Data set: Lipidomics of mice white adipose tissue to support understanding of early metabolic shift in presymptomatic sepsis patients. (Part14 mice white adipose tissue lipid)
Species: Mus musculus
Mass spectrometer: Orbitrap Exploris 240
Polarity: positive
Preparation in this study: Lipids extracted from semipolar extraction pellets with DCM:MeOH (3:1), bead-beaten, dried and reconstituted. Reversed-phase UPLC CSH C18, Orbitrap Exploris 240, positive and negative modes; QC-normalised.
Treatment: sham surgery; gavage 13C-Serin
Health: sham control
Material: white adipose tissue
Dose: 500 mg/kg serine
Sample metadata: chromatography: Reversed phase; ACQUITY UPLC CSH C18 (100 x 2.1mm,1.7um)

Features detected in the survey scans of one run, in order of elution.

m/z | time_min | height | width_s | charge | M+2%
694.634 | 15.13 | 2.7e6 | 9 | 1 | 18
690.618 | 15.14 | 5.6e6 | 4 | 1 | -
759.672 | 15.15 | 1.1e6 | 29 | - | -
673.575 | 15.15 | 9.8e5 | 10 | 1 | -
720.650 | 15.16 | 2.9e6 | 11 | 1 | -
725.606 | 15.16 | 1.7e6 | 10 | 1 | 13
782.666 | 15.18 | 4.7e6 | 4 | 1 | 21
787.621 | 15.18 | 2.9e6 | 3 | 1 | 19
803.595 | 15.18 | 1.3e6 | 4 | 1 | 22
776.713 | 15.18 | 1.3e6 | 8 | 1 | -
824.713 | 15.18 | 9.3e5 | 5 | 1 | -
1054.297 | 15.19 | 2.0e6 | 3 | 1 | 97
834.697 | 15.19 | 1.3e6 | 6 | 1 | -
839.655 | 15.19 | 8.5e5 | 4 | 1 | -
838.729 | 15.19 | 7.4e5 | 5 | 1 | -
792.708 | 15.22 | 3.8e6 | 4 | 1 | 19
771.590 | 15.22 | 3.2e6 | 4 | 1 | 21
1039.357 | 15.22 | 7.6e5 | 3 | 1 | 49
706.635 | 15.23 | 3.9e6 | 4 | 1 | -
776.675 | 15.23 | 3.9e6 | 5 | 1 | -
778.690 | 15.23 | 3.0e6 | 4 | 1 | 16
711.590 | 15.23 | 2.4e6 | 5 | 1 | -
1292.385 | 15.23 | 1.5e6 | 3 | 1 | -
832.739 | 15.23 | 1.5e6 | 4 | 1 | 29
781.632 | 15.23 | 1.4e6 | 5 | 1 | -
727.564 | 15.23 | 8.3e5 | 4 | 1 | -
826.689 | 15.23 | 7.8e5 | 3 | - | -
716.671 | 15.24 | 4.8e6 | 4 | 1 | 16
1467.006 | 15.24 | 8.9e5 | 5 | 1 | 47
794.667 | 15.26 | 1.1e6 | 7 | 1 | -
808.683 | 15.27 | 6.0e6 | 5 | 1 | -
813.637 | 15.27 | 3.5e6 | 5 | 1 | 18
836.713 | 15.27 | 1.0e6 | 6 | 1 | -
864.745 | 15.27 | 8.1e5 | 5 | 1 | 18
829.611 | 15.28 | 1.6e6 | 5 | 1 | 29
850.729 | 15.28 | 1.1e6 | 6 | 1 | -
802.690 | 15.29 | 1.6e6 | 9 | 1 | -
828.708 | 15.30 | 3.4e6 | 4 | 1 | 26
1466.492 | 15.30 | 3.0e6 | 4 | 1 | -
833.664 | 15.30 | 1.7e6 | 4 | 1 | -
737.606 | 15.30 | 1.5e6 | 10 | 1 | -
884.771 | 15.30 | 1.1e6 | 5 | 1 | 20
849.638 | 15.30 | 9.2e5 | 4 | 1 | 22
744.651 | 15.31 | 3.2e6 | 8 | 1 | -
1156.402 | 15.31 | 2.5e6 | 3 | 1 | -
749.606 | 15.31 | 2.0e6 | 4 | 1 | -
786.698 | 15.31 | 9.0e5 | 5 | 1 | -
765.581 | 15.31 | 8.6e5 | 4 | 1 | 25
870.755 | 15.31 | 8.6e5 | 5 | 1 | -
763.622 | 15.32 | 8.7e5 | 8 | 1 | -
729.580 | 15.34 | 2.8e6 | 4 | 1 | 19
750.698 | 15.35 | 3.6e6 | 4 | 1 | 15
736.680 | 15.35 | 3.4e6 | 5 | 1 | -
964.773 | 15.35 | 1.1e6 | 5 | 1 | 21
453.430 | 15.35 | 9.9e5 | 4 | 1 | -
810.693 | 15.36 | 1.2e6 | 12 | 1 | -
820.738 | 15.36 | 7.9e5 | 8 | 1 | -
854.723 | 15.37 | 3.6e6 | 4 | 1 | 24
762.697 | 15.37 | 2.3e6 | 8 | 1 | -
910.786 | 15.37 | 1.5e6 | 4 | 1 | 21
859.679 | 15.37 | 1.4e6 | 5 | 1 | 21
882.754 | 15.37 | 9.9e5 | 4 | 1 | -
875.653 | 15.37 | 9.7e5 | 5 | 1 | 25
896.771 | 15.37 | 8.5e5 | 4 | 1 | -
790.729 | 15.38 | 4.5e6 | 5 | 1 | 14
739.621 | 15.39 | 4.6e6 | 8 | 1 | 14
776.713 | 15.39 | 2.1e6 | 8 | 1 | -
755.595 | 15.39 | 1.7e6 | 7 | 1 | 22
770.667 | 15.40 | 4.0e6 | 5 | 1 | -
775.621 | 15.40 | 2.7e6 | 5 | 1 | -
791.596 | 15.40 | 1.3e6 | 5 | 1 | -
812.711 | 15.40 | 1.0e6 | 7 | 1 | -
764.675 | 15.43 | 1.8e6 | 9 | 1 | 16
769.632 | 15.43 | 7.7e5 | 9 | - | -
878.255 | 15.44 | 1.3e6 | 3 | - | -
834.699 | 15.44 | 9.8e5 | 5 | 1 | -
1366.404 | 15.44 | 8.2e5 | 3 | 1 | -
878.760 | 15.45 | 2.4e6 | 3 | 2 | -
790.691 | 15.45 | 2.1e6 | 6 | 1 | 22
1128.315 | 15.45 | 1.4e6 | 4 | 1 | -
795.648 | 15.45 | 1.0e6 | 5 | 1 | -
846.754 | 15.45 | 7.6e5 | 7 | 1 | 19
694.635 | 15.47 | 1.5e6 | 5 | 1 | -
722.666 | 15.48 | 3.2e6 | 7 | 1 | 15
720.650 | 15.48 | 1.9e6 | 6 | 1 | -
760.681 | 15.48 | 1.9e6 | 9 | - | -
1469.022 | 15.48 | 1.2e6 | 5 | 1 | 48
725.606 | 15.48 | 1.1e6 | 8 | 1 | -
670.635 | 15.48 | 8.6e5 | 4 | 1 | -
816.706 | 15.49 | 3.0e6 | 4 | 1 | 18
784.682 | 15.49 | 1.3e6 | 10 | 1 | -
821.663 | 15.49 | 1.1e6 | 5 | 1 | -
746.666 | 15.49 | 9.8e5 | 11 | 1 | -
822.711 | 15.51 | 3.4e6 | 4 | 1 | 25
696.650 | 15.51 | 1.1e6 | 9 | 1 | -
796.683 | 15.52 | 1.7e6 | 6 | 1 | -
701.605 | 15.52 | 9.6e5 | 11 | 1 | -
801.637 | 15.52 | 8.8e5 | 7 | 1 | -
842.722 | 15.53 | 1.0e6 | 7 | 1 | -
748.681 | 15.54 | 1.0e6 | 13 | 1 | -
836.713 | 15.54 | 9.9e5 | 7 | 1 | -
727.621 | 15.55 | 1.9e6 | 8 | 1 | -
1230.420 | 15.55 | 1.5e6 | 3 | 1 | -
778.729 | 15.55 | 1.5e6 | 8 | 1 | 16
810.698 | 15.58 | 5.3e6 | 4 | 1 | 20
815.652 | 15.58 | 3.4e6 | 4 | 1 | 20
831.626 | 15.58 | 1.8e6 | 4 | 1 | 21
852.745 | 15.58 | 1.3e6 | 4 | 1 | -
838.727 | 15.58 | 1.2e6 | 4 | 1 | -
866.760 | 15.58 | 1.0e6 | 4 | 1 | -
915.265 | 15.60 | 2.5e6 | 3 | 2 | -
868.737 | 15.61 | 1.6e6 | 5 | 1 | -
778.691 | 15.62 | 2.3e6 | 4 | 1 | 15
783.648 | 15.62 | 1.2e6 | 4 | 1 | -
834.754 | 15.62 | 9.9e5 | 5 | 1 | 19
804.706 | 15.63 | 2.2e6 | 5 | 1 | -
809.663 | 15.63 | 1.1e6 | 5 | - | -
860.769 | 15.63 | 9.5e5 | 5 | 1 | 20
848.716 | 15.63 | 8.2e5 | 6 | 1 | -
854.724 | 15.63 | 7.5e5 | 5 | 1 | -
734.666 | 15.64 | 4.3e6 | 4 | 1 | -
739.621 | 15.64 | 2.7e6 | 4 | 1 | -
1419.006 | 15.64 | 1.2e6 | 6 | 1 | 43
790.728 | 15.64 | 1.2e6 | 5 | 1 | -
776.712 | 15.64 | 1.1e6 | 5 | 1 | -
816.745 | 15.64 | 8.7e5 | 9 | 1 | -
755.595 | 15.64 | 8.4e5 | 4 | 1 | -
915.684 | 15.64 | 7.9e5 | 4 | 1 | 27
894.754 | 15.65 | 4.2e6 | 4 | 1 | 25
760.681 | 15.65 | 2.8e6 | 9 | 1 | -
899.710 | 15.65 | 1.7e6 | 4 | 1 | 22
765.637 | 15.65 | 1.6e6 | 8 | 1 | -
950.817 | 15.65 | 1.1e6 | 4 | 1 | 22
1445.022 | 15.66 | 1.7e6 | 6 | 1 | 41
830.722 | 15.67 | 4.2e6 | 4 | 1 | 20
835.679 | 15.67 | 1.8e6 | 4 | 1 | 15
1204.334 | 15.67 | 1.2e6 | 4 | 1 | 42
872.771 | 15.67 | 9.9e5 | 4 | 1 | -
1202.334 | 15.67 | 9.6e5 | 4 | 1 | -
856.738 | 15.69 | 4.4e6 | 4 | 1 | 30
912.802 | 15.69 | 1.9e6 | 4 | 1 | 22
861.695 | 15.69 | 1.9e6 | 4 | 1 | 26
886.785 | 15.69 | 1.8e6 | 4 | 1 | 20
898.786 | 15.69 | 1.1e6 | 4 | 1 | -
851.653 | 15.69 | 8.8e5 | 4 | 1 | -
877.669 | 15.69 | 8.6e5 | 4 | 1 | -
884.770 | 15.69 | 8.1e5 | 7 | 1 | -
1471.037 | 15.70 | 2.1e6 | 5 | 1 | 44
812.712 | 15.70 | 1.7e6 | 4 | 1 | -
817.668 | 15.70 | 1.0e6 | 4 | 1 | 16
880.718 | 15.71 | 5.5e6 | 4 | 1 | 21
936.780 | 15.71 | 2.4e6 | 4 | 1 | 29
777.637 | 15.71 | 1.9e6 | 4 | 1 | -
885.673 | 15.71 | 1.6e6 | 4 | 1 | 21
922.766 | 15.71 | 1.1e6 | 3 | 1 | 23
814.727 | 15.71 | 1.1e6 | 5 | 1 | -
793.612 | 15.71 | 9.1e5 | 4 | 1 | -
908.749 | 15.71 | 8.7e5 | 5 | 1 | 23
786.697 | 15.72 | 2.5e6 | 5 | 1 | -
798.699 | 15.72 | 9.8e5 | 13 | - | -
828.744 | 15.72 | 9.7e5 | 5 | 1 | -
791.653 | 15.73 | 1.3e6 | 5 | 1 | -
741.637 | 15.74 | 5.3e6 | 4 | 1 | 12
792.745 | 15.74 | 4.7e6 | 4 | 1 | 15
952.275 | 15.74 | 3.0e6 | 3 | 2 | -
778.729 | 15.74 | 2.3e6 | 4 | 1 | 13
764.712 | 15.74 | 2.3e6 | 3 | 1 | 13
757.611 | 15.74 | 2.2e6 | 4 | 1 | 16
1305.440 | 15.75 | 1.4e6 | 4 | 1 | 69
1304.440 | 15.75 | 1.1e6 | 4 | - | -
762.697 | 15.78 | 2.5e6 | 9 | 1 | -
767.653 | 15.78 | 1.6e6 | 8 | 1 | 15
818.761 | 15.78 | 1.2e6 | 9 | 1 | -
797.664 | 15.78 | 7.7e5 | 5 | - | -
792.707 | 15.79 | 1.5e6 | 6 | 1 | 19
848.770 | 15.79 | 8.3e5 | 6 | 1 | 20
804.744 | 15.79 | 7.6e5 | 11 | 1 | -
818.723 | 15.80 | 2.7e6 | 5 | 1 | 25
823.679 | 15.80 | 1.4e6 | 5 | 1 | -
874.785 | 15.80 | 1.4e6 | 5 | 1 | 22
803.653 | 15.80 | 7.8e5 | 10 | 1 | -
860.771 | 15.80 | 7.5e5 | 5 | 1 | -
753.637 | 15.83 | 7.6e5 | 7 | 1 | -
849.695 | 15.84 | 2.2e6 | 5 | 1 | 15
865.669 | 15.84 | 1.3e6 | 5 | 1 | 30
844.738 | 15.85 | 5.6e6 | 5 | 1 | 22
900.801 | 15.85 | 2.1e6 | 6 | 1 | 24
886.787 | 15.85 | 1.3e6 | 5 | 1 | -
926.816 | 15.86 | 3.4e6 | 7 | 1 | 24
891.684 | 15.86 | 2.5e6 | 5 | 1 | 27
912.802 | 15.86 | 2.4e6 | 6 | 1 | 24
750.696 | 15.86 | 1.2e6 | 8 | 1 | -
748.681 | 15.86 | 1.1e6 | 8 | 1 | -
875.710 | 15.88 | 3.8e6 | 6 | 1 | 20
1421.022 | 15.88 | 2.4e6 | 5 | 1 | 41
1277.354 | 15.88 | 9.1e5 | 4 | 1 | 74
989.284 | 15.89 | 2.4e6 | 4 | 2 | -
1447.037 | 15.90 | 2.8e6 | 5 | 1 | 43
850.734 | 15.90 | 7.7e5 | 5 | 1 | 38
938.818 | 15.91 | 5.1e6 | 4 | 1 | 28
